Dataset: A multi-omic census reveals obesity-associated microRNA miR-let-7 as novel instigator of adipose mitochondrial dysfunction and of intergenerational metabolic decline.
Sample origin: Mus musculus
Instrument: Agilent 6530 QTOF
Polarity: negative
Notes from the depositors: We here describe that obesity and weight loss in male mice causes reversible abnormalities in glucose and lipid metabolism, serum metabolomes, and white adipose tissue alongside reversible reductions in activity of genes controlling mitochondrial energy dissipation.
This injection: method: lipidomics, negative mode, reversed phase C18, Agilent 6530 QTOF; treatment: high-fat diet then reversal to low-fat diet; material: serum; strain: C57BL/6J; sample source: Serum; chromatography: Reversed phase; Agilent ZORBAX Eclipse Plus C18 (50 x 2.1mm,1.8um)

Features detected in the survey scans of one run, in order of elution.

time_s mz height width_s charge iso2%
395 340.125 2.0e3 52 - -
395 581.426 2.0e3 3 1 -
395 802.579 1.7e3 7 1 -
395 1004.661 1.5e3 9 - -
395 287.994 1.4e3 4 - -
395 297.083 1.2e3 44 - -
395 254.220 1.2e3 11 - -
395 212.099 1.1e3 15 - -
396 121.031 1.9e3 103 - -
396 1085.669 1.5e3 8 1 -
396 1167.668 1.5e3 7 1 -
396 401.138 1.4e3 18 - -
396 456.993 1.3e3 7 - -
396 591.462 1.1e3 5 - -
396 903.631 1.1e3 4 - -
396 1091.684 2.6e3 7 1 -
396 581.431 2.1e3 5 - -
396 821.625 2.0e3 8 1 54
396 1003.662 1.9e3 7 - -
396 1173.683 1.3e3 9 1 -
396 822.621 1.2e3 8 - -
397 771.635 2.8e3 8 1 -
397 852.653 1.6e3 7 - -
397 221.003 1.1e3 8 - -
397 241.216 1.4e3 40 - -
397 1173.690 1.4e3 10 - -
397 970.710 1.4e3 12 1 -
398 869.654 2.9e3 7 - -
398 628.535 1.9e3 7 1 -
398 926.679 1.7e3 6 - -
398 929.673 2.7e3 9 - -
398 704.555 1.6e3 10 1 -
398 382.012 1.2e3 43 - -
399 723.527 1.4e3 7 - -
399 853.654 1.2e3 6 - -
399 224.025 3.2e3 40 - -
399 942.682 2.6e3 8 1 -
399 911.663 2.4e3 8 - -
399 888.672 1.7e3 11 - -
399 931.667 1.2e3 9 - -
